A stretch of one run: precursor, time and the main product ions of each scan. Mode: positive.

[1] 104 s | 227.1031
[84.0446, 10], [100.1124, 22], [116.0709, 18], [150.0794, 21], [165.1026, 14], [168.0663, 10], [177.1032, 16], [179.0455, 18], [181.0616, 28], [181.0981, 9], [182.0691, 8], [183.1136, 15], [194.0689, 32], [197.0925, 10], [209.0927, 37], [209.1660, 9], [212.0798, 13], [227.1036, 100]

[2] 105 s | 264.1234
[84.0446, 24], [87.0444, 3], [110.0245, 1], [111.0445, 2], [128.0707, 4], [138.0551, 5], [160.1127, 2], [170.0815, 39], [202.1234, 1], [214.1081, 2], [218.1181, 5], [220.1339, 3], [222.1141, 1], [228.1035, 2], [232.1184, 5], [246.1119, 10], [246.1495, 2], [264.1245, 100]

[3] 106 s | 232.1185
[84.0446, 85], [85.0287, 42], [87.0441, 8], [98.0602, 7], [99.0444, 7], [110.0602, 6], [111.0443, 6], [126.0551, 9], [128.0707, 9], [138.0552, 19], [140.0707, 13], [158.0812, 5], [170.0815, 100], [173.0817, 8], [182.0817, 8], [186.0217, 7], [188.0708, 6], [214.1078, 5]

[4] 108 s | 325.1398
[140.0344, 8], [140.0709, 6], [168.0658, 5], [237.0874, 4], [246.1129, 4], [261.1230, 5], [262.1077, 5], [263.1396, 5], [265.0926, 4], [279.1341, 7], [280.1185, 4], [289.1185, 17], [290.1038, 4], [307.0934, 9], [307.1292, 32], [307.1682, 5], [308.1164, 6], [325.1408, 100]

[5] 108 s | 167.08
[84.9599, 40], [102.9704, 7], [139.0867, 3], [151.0504, 4], [152.0583, 100], [167.0818, 33]

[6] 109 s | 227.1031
[100.1123, 16], [116.0710, 5], [150.0792, 19], [153.0656, 5], [165.1025, 14], [167.0457, 5], [168.0660, 10], [179.0454, 18], [180.0534, 5], [181.0612, 30], [182.0685, 12], [183.1131, 11], [194.0689, 31], [195.0786, 7], [197.0926, 13], [209.0932, 36], [212.0799, 14], [227.1035, 100]

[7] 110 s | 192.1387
[100.0757, 1], [105.0482, 1], [105.0701, 1], [119.0495, 11], [133.0647, 3], [146.0602, 1], [146.0965, 1], [174.0919, 3], [174.1278, 2], [177.1149, 1], [192.1387, 100]

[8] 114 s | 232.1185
[83.0493, 5], [84.0447, 88], [85.0287, 75], [87.0443, 8], [98.0600, 4], [99.0441, 8], [110.0237, 4], [110.0601, 4], [111.0439, 4], [126.0552, 5], [128.0708, 5], [138.0552, 20], [140.0706, 5], [151.0758, 5], [170.0815, 100], [173.0813, 15], [182.0817, 5], [214.0502, 16]

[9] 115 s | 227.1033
[100.1124, 8], [137.0714, 5], [139.0869, 4], [150.0792, 22], [165.1027, 14], [168.0531, 4], [168.0662, 5], [168.0894, 5], [179.0455, 21], [181.0612, 32], [182.0688, 8], [183.0775, 6], [183.1133, 14], [194.0690, 34], [197.0927, 5], [209.0929, 38], [212.0797, 18], [227.1035, 100]

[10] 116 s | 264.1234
[84.0447, 8], [85.0286, 1], [126.0557, 1], [128.0710, 1], [138.0553, 2], [140.0708, 1], [160.1124, 3], [170.0817, 11], [190.0867, 1], [204.1024, 1], [214.1069, 1], [218.1176, 4], [220.1324, 1], [222.1123, 1], [232.1178, 1], [246.1126, 14], [246.1516, 2], [264.1237, 100]

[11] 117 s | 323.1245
[84.0559, 3], [85.0285, 4], [99.0443, 4], [122.0601, 4], [138.0551, 11], [139.0589, 11], [151.0392, 5], [259.1054, 4], [260.0917, 9], [261.1367, 11], [277.1182, 10], [278.1036, 3], [279.1359, 4], [287.1026, 15], [305.1132, 30], [305.1479, 7], [306.0974, 7], [323.1247, 100]

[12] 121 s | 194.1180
[91.0544, 2], [103.0543, 2], [105.0702, 1], [107.0494, 3], [131.0494, 3], [134.0967, 1], [135.0443, 19], [147.1171, 15], [148.0761, 2], [148.1124, 45], [152.0710, 2], [162.0555, 2], [166.0865, 8], [176.0711, 5], [176.1073, 28], [176.1438, 2], [194.1179, 100]

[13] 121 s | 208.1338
[79.0546, 2], [84.9600, 3], [99.0445, 1], [103.0545, 13], [107.0494, 10], [127.0392, 1], [131.0495, 30], [143.9968, 1], [149.0601, 10], [162.0912, 1], [164.0707, 1], [190.0856, 3], [190.1229, 3], [208.1338, 100]

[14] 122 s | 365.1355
[105.0701, 4], [122.0965, 4], [203.0819, 5], [215.0824, 6], [217.0982, 7], [218.1049, 9], [261.0872, 6], [288.1106, 6], [301.1147, 5], [306.1212, 11], [319.1283, 6], [321.1078, 8], [321.1449, 4], [329.1111, 6], [332.1016, 5], [347.1239, 15], [347.1611, 4], [365.1350, 100]

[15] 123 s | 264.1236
[84.0447, 2], [85.0288, 1], [98.0603, 1], [126.0553, 2], [140.0710, 3], [155.0705, 1], [160.1123, 4], [170.0815, 3], [200.1074, 1], [204.1030, 1], [214.1079, 1], [218.1181, 4], [220.1332, 1], [222.1129, 2], [228.1032, 2], [246.1128, 12], [246.1501, 1], [264.1239, 100]

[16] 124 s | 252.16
[113.0599, 1], [162.0918, 2], [164.1439, 4], [188.1073, 2], [192.1020, 2], [206.0823, 2], [206.1175, 2], [216.1024, 2], [234.0755, 3], [234.1130, 41], [234.1509, 2], [252.1599, 100]

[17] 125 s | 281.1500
[105.0699, 1], [122.0712, 1], [123.0797, 1], [123.0916, 1], [136.0760, 1], [150.0553, 2], [219.1133, 1], [235.1078, 1], [235.1451, 1], [245.1291, 25], [263.1046, 2], [263.1390, 22], [264.0867, 1], [264.1228, 1], [281.1498, 100]

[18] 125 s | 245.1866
[83.0860, 4], [99.0441, 4], [100.0757, 4], [100.1123, 96], [111.0445, 4], [117.1389, 6], [142.0496, 3], [209.1655, 23], [210.1497, 4], [227.1759, 11], [245.1873, 100]

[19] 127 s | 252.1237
[188.1071, 3], [206.0821, 4], [206.1180, 5], [216.1022, 4], [234.0751, 3], [234.1131, 100], [234.1511, 3], [252.1236, 41]

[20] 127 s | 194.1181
[102.0553, 2], [103.0544, 3], [107.0495, 3], [131.0495, 3], [135.0444, 11], [147.1171, 2], [148.1124, 64], [166.0867, 2], [176.0717, 3], [176.1074, 31], [194.1181, 100]

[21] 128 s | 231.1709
[83.0494, 5], [86.0967, 27], [88.0396, 7], [90.0552, 8], [93.0704, 2], [97.0650, 1], [111.0445, 2], [114.0917, 5], [128.0707, 2], [131.1181, 1], [140.0706, 2], [145.0969, 2], [157.0997, 1], [167.0704, 1], [196.1330, 2], [213.1608, 2], [214.1432, 3], [231.1708, 100]

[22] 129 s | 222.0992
[154.0866, 5], [159.0671, 4], [161.0826, 6], [176.1071, 4], [177.0774, 7], [204.0882, 100], [204.1378, 3], [205.0726, 8], [222.0966, 18]

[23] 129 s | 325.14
[81.0339, 6], [105.0699, 7], [122.0968, 6], [124.0760, 4], [151.0396, 9], [261.1229, 7], [262.1072, 6], [265.1197, 4], [279.0967, 4], [279.1345, 10], [289.1176, 10], [290.1036, 5], [293.1142, 5], [307.0905, 8], [307.1300, 45], [307.1685, 5], [308.1117, 11], [325.1416, 100]

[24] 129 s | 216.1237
[83.0494, 3], [98.0603, 10], [111.0443, 4], [112.0760, 3], [113.0600, 4], [114.0552, 17], [124.0760, 3], [125.0600, 3], [129.0549, 4], [140.0710, 7], [142.0865, 3], [152.0706, 2], [154.1230, 12], [156.1022, 5], [170.0817, 2], [184.0969, 3], [198.0766, 4], [216.1233, 100]

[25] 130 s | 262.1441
[102.0553, 2], [123.0805, 3], [124.0759, 1], [126.0553, 13], [126.0916, 1], [144.0663, 2], [152.0708, 5], [162.0777, 2], [166.0871, 2], [168.0658, 6], [170.0820, 1], [184.0973, 5], [186.0765, 2], [203.0820, 1], [220.1189, 3], [226.1066, 3], [244.1346, 4], [262.1447, 100]

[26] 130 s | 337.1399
[105.0701, 3], [115.0868, 3], [176.0919, 3], [177.0948, 3], [216.1233, 4], [250.1086, 7], [273.1219, 5], [274.1083, 3], [275.1403, 5], [291.0973, 3], [291.1338, 7], [301.1186, 11], [305.1136, 3], [319.0927, 5], [319.1289, 32], [319.1667, 4], [320.1153, 5], [337.1406, 100]

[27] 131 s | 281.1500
[105.0701, 1], [119.0859, 1], [123.0920, 4], [124.0761, 2], [161.0967, 1], [176.1075, 1], [190.0870, 1], [207.1142, 2], [219.1502, 1], [221.1298, 1], [235.1113, 3], [235.1455, 2], [245.1292, 19], [263.1048, 5], [263.1399, 22], [264.0876, 1], [264.1247, 1], [281.1508, 100]

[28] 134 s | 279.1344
[111.0443, 2], [116.0708, 2], [136.0764, 3], [149.0238, 5], [151.0871, 2], [173.0965, 2], [216.1028, 2], [233.1309, 4], [234.1133, 2], [235.1084, 2], [235.1442, 2], [244.0968, 2], [247.1088, 2], [261.0875, 4], [261.1235, 13], [261.1592, 2], [262.1078, 4], [279.1353, 100]

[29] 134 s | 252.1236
[188.1074, 3], [206.1177, 3], [216.1024, 4], [234.1131, 100], [252.1237, 29]

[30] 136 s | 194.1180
[80.0499, 3], [124.0410, 2], [124.0503, 3], [134.0971, 2], [135.0444, 14], [136.0760, 2], [137.0839, 2], [148.0760, 2], [148.1124, 11], [162.0920, 2], [166.0866, 4], [176.0719, 3], [176.1075, 46], [194.1181, 100]

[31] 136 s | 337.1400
[107.0494, 4], [115.0870, 6], [116.0708, 6], [203.1509, 5], [249.1249, 3], [250.1078, 12], [273.1221, 5], [275.1398, 6], [277.1186, 3], [291.1338, 4], [293.1520, 3], [301.1181, 12], [305.1135, 4], [319.0917, 4], [319.1291, 30], [319.1666, 3], [320.1150, 4], [337.1405, 100]

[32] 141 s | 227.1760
[79.0546, 2], [96.0810, 22], [97.0650, 1], [100.1123, 1], [113.1076, 4], [114.0916, 15], [115.0756, 1], [209.1654, 24], [227.1760, 100]

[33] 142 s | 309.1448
[105.0701, 2], [121.0288, 3], [124.0759, 2], [140.0345, 10], [153.0664, 7], [154.0502, 17], [179.0823, 4], [245.1286, 5], [246.1133, 3], [247.1443, 4], [263.1023, 3], [263.1389, 5], [273.1229, 7], [291.0979, 7], [291.1343, 32], [292.0919, 9], [292.1209, 3], [309.1455, 100]

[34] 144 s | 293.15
[85.0285, 1], [91.0542, 1], [95.0492, 1], [107.0491, 2], [108.0811, 2], [116.0707, 2], [135.0916, 3], [136.0759, 3], [154.0868, 2], [234.1133, 2], [247.1469, 2], [249.1234, 1], [257.1306, 1], [261.1248, 1], [263.1393, 4], [275.1030, 3], [275.1391, 7], [293.1500, 100]

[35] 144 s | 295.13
[84.0811, 6], [107.0494, 3], [129.1024, 6], [136.0397, 10], [144.1025, 3], [154.0502, 3], [190.0867, 8], [200.0712, 8], [218.0819, 81], [231.1150, 9], [233.1295, 3], [236.0923, 100], [249.1233, 6], [259.1078, 4], [277.1182, 22], [277.1541, 5], [295.1291, 58]

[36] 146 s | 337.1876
[88.0872, 3], [107.0494, 7], [115.0869, 12], [116.0709, 11], [136.0761, 3], [152.0710, 3], [158.0929, 5], [158.1291, 3], [164.0935, 3], [203.1508, 10], [204.1025, 2], [206.1183, 3], [249.1241, 5], [250.1079, 26], [292.1296, 4], [319.1297, 6], [320.1606, 3], [337.1869, 100]

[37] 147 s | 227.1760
[79.0546, 2], [96.0810, 20], [97.0650, 1], [113.1076, 3], [114.0916, 14], [115.0756, 1], [209.1654, 23], [227.1760, 100]

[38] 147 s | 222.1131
[91.0545, 3], [147.0682, 12], [148.0759, 4], [161.0840, 7], [176.1074, 56], [204.1025, 78], [204.1400, 3], [222.1133, 100]

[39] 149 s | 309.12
[102.0552, 16], [105.0702, 13], [128.0709, 6], [140.0346, 71], [153.0663, 44], [154.0503, 100], [158.0453, 11], [179.0820, 27], [214.1076, 14], [223.1086, 9], [232.1187, 6], [247.1454, 6], [250.1078, 6], [273.1236, 9], [274.0821, 6], [291.0979, 11], [291.1345, 32], [292.0930, 54]

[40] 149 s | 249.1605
[188.1441, 4], [214.1235, 8], [231.1128, 4], [231.1499, 100], [249.1615, 28]

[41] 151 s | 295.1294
[84.0812, 13], [86.0968, 5], [107.0494, 7], [129.1026, 11], [144.1023, 6], [192.1023, 5], [218.0822, 6], [231.1153, 13], [233.1294, 6], [236.0925, 12], [249.1239, 14], [250.1065, 5], [259.1084, 6], [277.0830, 7], [277.1188, 45], [277.1555, 12], [278.1012, 6], [295.1298, 100]

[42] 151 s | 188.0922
[96.0446, 17], [100.0395, 24], [100.0759, 10], [102.0916, 12], [114.0553, 13], [118.0654, 3], [128.0709, 9], [142.0503, 23], [142.0867, 100], [146.0609, 14], [146.0815, 46], [170.0816, 21], [188.0920, 11]

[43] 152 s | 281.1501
[123.0796, 3], [161.0964, 1], [165.0782, 2], [193.0993, 2], [195.1135, 3], [208.1340, 2], [217.1357, 2], [219.1501, 3], [220.0976, 1], [220.1328, 2], [227.1195, 2], [235.1097, 1], [235.1481, 1], [245.1292, 25], [263.1063, 4], [263.1393, 26], [264.1222, 2], [281.1507, 100]

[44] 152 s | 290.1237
[84.0446, 4], [96.0445, 6], [98.0603, 6], [99.0443, 6], [126.0553, 18], [138.0553, 100], [144.0659, 19], [168.0660, 17], [186.0765, 11], [253.9815, 6], [271.9920, 5]

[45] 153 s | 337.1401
[107.0494, 23], [115.0868, 65], [116.0708, 34], [136.0761, 9], [152.0707, 11], [168.0658, 10], [170.0816, 12], [172.1084, 18], [203.1509, 16], [206.1182, 10], [249.1239, 48], [250.1080, 67], [267.1333, 15], [291.1324, 12], [306.1458, 14], [319.1291, 39], [319.1675, 10], [337.1402, 100]

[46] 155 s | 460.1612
[213.0915, 8], [241.0864, 28], [253.0863, 24], [267.1021, 3], [284.1284, 100], [460.1602, 38]

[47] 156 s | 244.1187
[82.0654, 10], [85.0287, 15], [110.0603, 12], [120.0447, 100], [132.0446, 13], [140.0709, 7], [142.0865, 7], [150.0555, 12], [152.0711, 7], [152.1069, 8], [166.0867, 9], [168.0659, 28], [170.0817, 8], [170.1179, 37], [194.0817, 13], [198.1489, 11], [212.0921, 17], [244.1165, 9]

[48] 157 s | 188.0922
[96.0446, 18], [100.0395, 26], [100.0758, 11], [102.0916, 10], [114.0552, 13], [118.0653, 5], [128.0708, 9], [142.0502, 25], [142.0866, 100], [144.0810, 4], [146.0607, 19], [146.0814, 49], [170.0606, 4], [170.0815, 22], [188.0914, 10]

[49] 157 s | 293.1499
[91.0545, 2], [116.0710, 3], [125.0599, 2], [157.0866, 7], [216.1236, 3], [219.1139, 4], [231.1494, 2], [233.0966, 1], [234.1132, 4], [234.1369, 9], [247.1068, 1], [247.1473, 5], [257.1286, 2], [261.1238, 2], [275.1030, 3], [275.1393, 15], [276.1236, 1], [293.1508, 100]

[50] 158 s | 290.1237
[84.0447, 4], [85.0288, 11], [96.0446, 6], [98.0603, 6], [99.0443, 25], [109.0286, 4], [126.0552, 18], [129.0548, 7], [138.0553, 100], [144.0659, 21], [168.0659, 16], [186.0767, 12], [244.1338, 3], [253.9813, 6], [255.0873, 3], [271.9920, 4], [272.1265, 4]

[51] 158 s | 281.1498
[120.0811, 5], [124.0760, 5], [147.0922, 3], [165.1024, 3], [166.0868, 3], [168.1022, 3], [176.1075, 3], [218.1181, 3], [224.1294, 2], [235.1087, 3], [235.1457, 4], [245.1301, 8], [246.1131, 2], [263.1046, 6], [263.1396, 28], [264.0871, 2], [264.1226, 5], [281.1508, 100]

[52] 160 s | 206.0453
[86.0604, 3], [121.1016, 5], [132.0447, 5], [160.1124, 4], [178.0503, 100], [188.1074, 35], [206.0454, 96]

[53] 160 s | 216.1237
[86.0603, 10], [87.0807, 29], [97.0651, 26], [98.0603, 7], [100.0760, 14], [111.0807, 21], [112.0759, 8], [124.0761, 14], [125.0601, 54], [128.0709, 12], [139.0757, 32], [142.0867, 29], [156.1023, 9], [157.0864, 100], [170.0811, 13], [198.0556, 9], [198.1122, 10], [216.1228, 43]

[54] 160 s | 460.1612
[213.0914, 7], [241.0864, 27], [253.0864, 22], [267.1020, 4], [284.1284, 100], [460.1611, 37]

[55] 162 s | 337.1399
[84.0810, 7], [107.0495, 7], [115.0867, 7], [116.0709, 8], [144.1022, 7], [152.0712, 6], [161.1077, 49], [250.1079, 13], [273.1195, 6], [274.1068, 6], [277.1175, 8], [291.1340, 15], [301.1167, 8], [305.1143, 8], [319.1290, 39], [319.1667, 11], [320.1157, 6], [337.1402, 100]

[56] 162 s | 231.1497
[86.0967, 11], [91.0544, 10], [117.0701, 15], [132.1023, 10], [134.0967, 26], [185.1651, 4], [202.1231, 42], [203.1548, 84], [231.1501, 100]

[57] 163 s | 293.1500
[113.0711, 1], [136.0760, 1], [173.0945, 1], [203.1185, 1], [204.1033, 1], [205.1114, 2], [219.1137, 9], [231.1494, 2], [233.0947, 3], [233.1320, 1], [234.1366, 19], [247.1073, 3], [247.1457, 3], [257.1279, 2], [261.1256, 2], [275.1028, 3], [275.1396, 16], [293.1506, 100]

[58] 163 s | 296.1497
[85.0286, 13], [95.0493, 8], [112.0757, 4], [138.0916, 100], [232.0958, 3], [250.1062, 3], [278.1036, 7], [278.1404, 5], [279.1345, 3], [296.1521, 28]

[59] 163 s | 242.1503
[80.0498, 3], [97.0649, 4], [136.0759, 3], [164.1073, 14], [182.1179, 26], [182.1530, 3], [200.1284, 88], [224.0930, 3], [224.1400, 3], [224.1650, 5], [225.1245, 7], [242.1503, 100]

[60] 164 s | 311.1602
[124.0760, 3], [179.1183, 24], [192.1020, 4], [204.1019, 3], [237.1250, 3], [248.0924, 3], [248.1283, 6], [249.1600, 18], [265.1174, 5], [265.1544, 6], [266.1023, 3], [266.1364, 3], [275.1387, 14], [293.1133, 13], [293.1500, 26], [294.0972, 6], [294.1345, 6], [311.1606, 100]

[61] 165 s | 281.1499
[105.0702, 1], [124.0760, 1], [147.0919, 24], [147.1169, 1], [152.0710, 1], [161.0963, 1], [165.1026, 6], [203.1203, 1], [217.1344, 1], [231.1133, 2], [235.1080, 1], [235.1459, 2], [245.1300, 3], [249.1252, 1], [263.1046, 3], [263.1394, 18], [264.1236, 2], [281.1504, 100]

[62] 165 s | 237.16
[176.1309, 3], [191.1178, 6], [207.1135, 2], [219.1138, 3], [219.1499, 22], [222.1368, 74], [237.1605, 100]

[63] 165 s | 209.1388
[89.0600, 60], [103.0756, 100], [121.0852, 4], [133.0862, 20], [147.1019, 6], [191.0895, 4]

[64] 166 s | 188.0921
[82.0290, 5], [86.0602, 18], [96.0445, 19], [114.0552, 45], [128.0708, 100], [129.0548, 3], [142.0502, 6], [142.0865, 14], [146.0814, 87], [156.0658, 38], [170.0815, 4], [188.0924, 10]

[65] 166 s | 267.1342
[203.1188, 8], [221.1298, 7], [222.1128, 2], [231.1135, 29], [235.1092, 2], [249.1239, 59], [249.1602, 3], [250.1071, 4], [267.1344, 100]

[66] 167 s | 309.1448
[112.0760, 4], [121.0286, 5], [123.0800, 4], [124.0759, 6], [245.1281, 3], [246.1138, 4], [247.1452, 6], [249.1255, 3], [263.1392, 6], [265.1553, 5], [273.1235, 10], [274.1079, 5], [277.1195, 4], [291.0981, 7], [291.1344, 34], [291.1703, 4], [292.1210, 8], [309.1453, 100]

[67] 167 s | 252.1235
[105.0701, 100], [188.1075, 7], [190.0865, 12], [206.1180, 23], [208.0974, 14], [216.1025, 11], [216.1217, 3], [220.0979, 3], [234.0783, 7], [234.1128, 63], [234.1469, 4], [252.1233, 64]

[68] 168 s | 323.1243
[84.0809, 7], [147.0919, 92], [191.0931, 9], [234.1139, 6], [244.0977, 10], [259.0735, 8], [260.0906, 6], [263.1021, 6], [273.1236, 6], [277.1178, 16], [287.1012, 10], [287.1378, 6], [291.0982, 75], [291.1343, 9], [305.1130, 38], [305.1496, 29], [306.0980, 6], [323.1238, 100]

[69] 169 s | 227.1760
[83.0857, 4], [100.1121, 100], [209.1650, 30], [227.1756, 39]

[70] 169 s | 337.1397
[102.0551, 7], [115.0869, 4], [161.1077, 100], [168.0659, 3], [172.0608, 15], [214.0706, 3], [249.1244, 3], [250.1075, 4], [273.1206, 4], [274.1096, 6], [277.1181, 5], [291.1324, 5], [301.1164, 5], [305.1134, 5], [319.1286, 21], [319.1667, 6], [320.0949, 9], [337.1398, 69]

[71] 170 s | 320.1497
[96.0809, 3], [102.0552, 3], [172.0608, 5], [202.1231, 9], [202.1592, 5], [230.1544, 65], [239.0918, 2], [240.1386, 5], [246.1494, 11], [248.1279, 2], [256.1340, 2], [258.1492, 27], [276.1595, 10], [285.0970, 2], [302.1097, 2], [302.1418, 3], [320.1498, 100]

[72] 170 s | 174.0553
[128.0497, 4], [146.0603, 100], [174.0554, 62]

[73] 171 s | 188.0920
[82.0290, 4], [86.0603, 18], [96.0445, 17], [114.0552, 43], [128.0708, 100], [129.0547, 3], [146.0814, 84], [156.0657, 41], [188.0921, 9]

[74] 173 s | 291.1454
[84.0559, 43], [91.0543, 4], [98.0714, 3], [112.0871, 30], [127.0980, 2], [128.0819, 2], [129.1136, 12], [155.0931, 6], [156.0771, 2], [173.1037, 38], [229.1455, 6], [247.1562, 5], [273.1352, 15], [291.1453, 100]

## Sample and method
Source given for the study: environmental samples
Acquired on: Q Exactive
Material: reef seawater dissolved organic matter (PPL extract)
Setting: coral reef, Moorea
Extract: solid-phase extraction (PPL)
Study: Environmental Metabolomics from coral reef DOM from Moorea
